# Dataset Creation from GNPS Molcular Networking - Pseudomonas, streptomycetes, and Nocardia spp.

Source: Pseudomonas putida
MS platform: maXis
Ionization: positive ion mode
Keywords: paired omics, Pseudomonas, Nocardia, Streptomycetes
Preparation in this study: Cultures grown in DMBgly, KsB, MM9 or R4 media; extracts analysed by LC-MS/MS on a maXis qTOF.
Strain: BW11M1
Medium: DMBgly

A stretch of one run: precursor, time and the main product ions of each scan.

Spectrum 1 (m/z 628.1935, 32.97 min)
m/z (Th)          norm. int. [%]
===================================
73.0469           13
207.0332          7
223.0644          37
224.0656          7
225.0436          6
267.0002          16
268.0007          4
281.0520          15
285.0106          24
286.0107          6
299.0626          22
300.0632          6
341.0186          10
355.0708          100
356.0716          35
357.0691          21
358.0692          4
359.0294          20
360.0302          6
361.0273          4
371.1025          8
429.0902          6

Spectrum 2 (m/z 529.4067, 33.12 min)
m/z (Th)          norm. int. [%]
===================================
101.0711          1
192.9969          2
360.1773          1
361.1854          11
362.1880          3
363.1820          1
529.4090          100

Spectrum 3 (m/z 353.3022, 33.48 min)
m/z (Th)          norm. int. [%]
===================================
67.0524           1
69.0448           2
71.0853           1
73.0276           1
78.9764           1
81.0715           1
82.0716           1
83.0843           1
88.0750           2
89.0595           1
100.0747          1
121.1040          1
151.1102          1
163.1511          1
240.1392          3
243.1539          1
289.1581          1
295.2293          2
296.2313          1
311.1160          1
351.3477          1
353.3041          100

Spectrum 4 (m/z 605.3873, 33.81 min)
m/z (Th)          norm. int. [%]
===================================
101.0724          1
193.0140          1
237.1146          2
269.2474          1
293.1743          1
309.2803          1
311.2960          3
319.1549          2
320.1608          1
327.2279          1
333.1725          2
339.2027          1
340.3584          2
349.1645          1
413.2656          1
437.1989          2
438.2053          1
448.3136          1
475.3358          1
602.4334          3
603.4374          2
605.3898          100

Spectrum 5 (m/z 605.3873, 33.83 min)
m/z (Th)          norm. int. [%]
===================================
101.0718          1
237.1126          1
263.2048          1
311.2968          1
319.1548          1
333.1696          1
340.3585          1
345.2069          1
437.1987          2
439.1959          1
602.4336          1
603.4320          1
605.3893          100

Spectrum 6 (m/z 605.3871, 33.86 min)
m/z (Th)          norm. int. [%]
===================================
237.1113          1
319.1549          1
437.2019          2
438.2008          1
602.4362          1
603.4345          1
605.3893          100

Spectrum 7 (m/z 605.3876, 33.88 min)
m/z (Th)          norm. int. [%]
===================================
237.1126          1
340.3573          1
437.2024          2
603.4312          1
603.4415          1
605.3898          100

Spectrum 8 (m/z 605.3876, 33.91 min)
m/z (Th)          norm. int. [%]
===================================
319.1534          1
327.2263          1
333.1705          1
340.3561          1
345.2084          1
437.2016          2
602.4330          1
605.3897          100

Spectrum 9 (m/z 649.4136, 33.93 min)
m/z (Th)          norm. int. [%]
===================================
59.0486           1
101.0705          1
226.9509          1
301.2128          1
413.2681          1
481.2267          1
517.3364          8
518.3381          1
585.4506          1
586.4519          1
645.4897          1
646.4944          1
647.4472          1
647.4987          1
649.4162          100

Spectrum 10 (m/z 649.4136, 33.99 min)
m/z (Th)          norm. int. [%]
===================================
89.0789           1
90.9767           1
101.0705          1
283.2617          1
309.2791          1
390.2162          1
413.2657          1
429.2941          1
447.2975          1
481.2263          1
517.3374          14
518.3408          3
519.3398          1
583.4713          1
585.4523          1
645.4913          1
646.4988          3
647.4418          1
647.4531          1
647.4995          1
647.5258          1
649.4160          100

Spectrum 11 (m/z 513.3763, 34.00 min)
m/z (Th)          norm. int. [%]
===================================
69.0446           1
81.0704           1
89.0594           2
90.9774           2
101.0715          4
133.0876          2
187.0406          2
234.1038          2
271.1645          2
272.1685          2
344.1804          2
345.1890          16
346.1935          4
347.1341          2
347.1855          3
349.1824          1
361.1908          2
471.3591          2
475.3945          2
477.3343          1
511.3969          39
513.3773          100

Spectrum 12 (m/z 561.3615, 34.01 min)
m/z (Th)          norm. int. [%]
===================================
71.0863           1
209.1172          4
211.0927          1
237.1115          3
301.1812          1
327.0347          1
329.0299          1
331.0262          1
389.2146          2
390.2195          3
391.2128          3
392.2197          1
393.1753          5
395.1771          1
429.2942          2
517.3392          1
558.4089          2
559.4033          2
559.4132          2
561.3635          100

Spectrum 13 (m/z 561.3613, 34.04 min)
m/z (Th)          norm. int. [%]
===================================
101.0721          1
209.1173          1
237.1122          2
327.0329          2
329.0303          1
389.2168          2
390.2188          2
391.2158          2
393.1747          4
394.1777          1
429.2950          1
558.4088          3
559.4066          3
561.3635          100

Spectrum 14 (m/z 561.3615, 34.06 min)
m/z (Th)          norm. int. [%]
===================================
101.0701          1
209.1185          1
237.1100          1
272.9688          1
327.0324          1
329.0307          1
389.2161          1
390.2206          2
391.2139          3
393.1756          3
394.1850          1
427.2845          1
429.2932          1
430.3002          1
433.3389          1
558.4072          3
559.4002          3
561.3632          100

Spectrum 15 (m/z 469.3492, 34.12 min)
m/z (Th)          norm. int. [%]
===================================
83.0875           1
101.0717          1
108.0463          1
184.8869          1
212.2388          8
213.2430          2
226.2515          4
227.2607          1
240.2706          1
380.4261          5
381.4252          5
382.2761          3
423.3458          2
427.2839          1
429.2959          2
466.4277          2
466.5359          20
467.1920          1
467.2653          1
467.3713          9
467.5400          18
469.3512          100

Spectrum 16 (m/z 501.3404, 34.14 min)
m/z (Th)          norm. int. [%]
===================================
240.1517          5
283.1702          25
499.3979          100

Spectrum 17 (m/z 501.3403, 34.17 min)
m/z (Th)          norm. int. [%]
===================================
240.1519          5
283.1703          37
284.1728          7
499.3044          6
499.3985          100
501.3429          4

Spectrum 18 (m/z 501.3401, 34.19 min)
m/z (Th)          norm. int. [%]
===================================
101.0712          4
240.1521          5
283.1711          46
284.1744          5
499.3074          9
499.3977          100
501.3412          4

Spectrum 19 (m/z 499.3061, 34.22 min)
m/z (Th)          norm. int. [%]
===================================
81.0705           5
90.9760           4
101.0714          11
158.9637          8
212.2394          5
217.0829          7
218.0844          3
226.9522          8
233.1009          3
240.1521          14
241.1590          6
283.1708          100
284.1756          15
285.1672          6
329.2116          3
333.1528          11
380.4245          5
387.2029          4
496.3685          12
496.3992          9
497.3830          15
499.3083          55

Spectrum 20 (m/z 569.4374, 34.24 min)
m/z (Th)          norm. int. [%]
===================================
90.9767           3
101.0703          2
226.9498          1
237.0221          5
283.1719          7
309.2750          1
311.1663          2
355.2275          3
405.2107          11
406.2157          1
415.2766          2
422.3424          1
433.2908          1
499.3055          10
500.3106          3
501.3017          2
501.3389          3
502.3397          2
503.3409          1
515.3785          2
567.4224          3
569.4408          100

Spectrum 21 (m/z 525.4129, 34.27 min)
m/z (Th)          norm. int. [%]
===================================
101.0710          14
192.9967          11
233.0988          2
256.2294          2
360.1756          2
361.1856          54
362.1886          3
366.3700          2
391.1013          4
522.5978          3
523.3925          4
523.6010          4
525.4136          100

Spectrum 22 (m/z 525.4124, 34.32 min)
m/z (Th)          norm. int. [%]
===================================
101.0707          3
133.0837          1
192.9968          5
209.0413          1
256.2300          1
311.2032          2
327.2049          1
360.1742          1
361.1850          21
362.1881          2
363.1776          1
366.3765          1
391.0987          3
392.1064          1
415.2831          1
487.2342          1
522.5000          2
522.5989          1
523.3985          3
523.6055          1
525.4135          100

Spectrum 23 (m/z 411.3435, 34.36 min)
m/z (Th)          norm. int. [%]
===================================
71.0856           3
90.9756           2
109.0250          1
158.9654          3
162.9986          2
183.0674          1
189.0165          3
217.0799          1
226.9505          2
228.2342          2
241.1333          1
242.9278          1
276.1282          1
301.1405          5
317.2468          2
343.1371          1
357.2479          1
372.1726          1
397.1719          1
409.2628          1
409.3302          8
411.3454          100

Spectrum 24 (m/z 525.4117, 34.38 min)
m/z (Th)          norm. int. [%]
===================================
81.0703           1
90.9795           2
101.0710          5
192.9973          11
205.1603          1
209.0427          1
228.1201          1
311.2001          1
312.2037          1
357.2551          1
360.1768          2
361.1853          26
362.1874          3
367.3722          1
391.0974          3
466.3874          1
483.3672          2
485.3793          1
522.5079          1
522.5922          3
523.4031          2
525.4131          100

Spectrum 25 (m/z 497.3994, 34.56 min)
m/z (Th)          norm. int. [%]
===================================
89.0589           3
90.9766           7
101.0713          4
158.9649          7
217.0842          3
226.9520          7
328.2047          10
329.2125          100
330.2162          19
331.2205          3
494.4726          3
497.4015          69

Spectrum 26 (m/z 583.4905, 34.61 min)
m/z (Th)          norm. int. [%]
===================================
90.9768           1
101.0709          4
133.0872          1
226.9499          1
239.1251          1
242.9200          1
283.2629          1
301.2125          7
302.2162          1
313.2142          1
322.2566          1
327.2274          6
328.2305          2
329.2456          1
357.2405          1
393.3379          1
412.2238          1
449.3584          1
513.3766          1
581.2781          1
581.4404          1
583.4923          100

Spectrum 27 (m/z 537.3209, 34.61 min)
m/z (Th)          norm. int. [%]
===================================
89.0587           2
90.9773           1
101.0712          8
102.0746          2
132.9869          1
200.9488          2
203.0709          1
229.1987          2
233.1022          1
297.0771          2
325.1075          2
327.1070          3
369.1350          12
371.1307          3
372.1371          1
493.2990          8
494.3003          6
495.2955          12
496.3004          3
497.3004          2
535.4722          1
537.3234          100

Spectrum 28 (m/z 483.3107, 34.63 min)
m/z (Th)          norm. int. [%]
===================================
88.0766           4
90.9774           8
101.0707          7
159.0093          25
212.2378          3
226.9534          7
240.1551          4
315.1589          4
347.2912          6
380.4274          6
397.2739          18
398.2816          4
413.2664          5
423.3217          5
441.2999          46
442.2994          16
443.3073          8
480.4532          8
481.3432          4
481.3875          100
481.4429          4
483.3119          8

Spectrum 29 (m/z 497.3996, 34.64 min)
m/z (Th)          norm. int. [%]
===================================
90.9764           8
217.0802          3
226.9516          4
328.2052          17
329.2131          100
330.2158          13
331.2104          6
458.3407          5
497.4003          66

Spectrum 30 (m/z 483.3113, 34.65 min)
m/z (Th)          norm. int. [%]
===================================
109.0269          10
158.9644          5
159.0093          36
212.2373          7
226.2548          4
245.1495          6
267.1744          5
315.1569          6
347.2920          4
380.4261          4
381.4315          5
397.2746          27
398.2777          4
414.2738          4
423.3240          11
441.2993          42
442.2991          13
443.3043          5
480.4518          4
481.3876          100
481.4562          7
483.3116          11
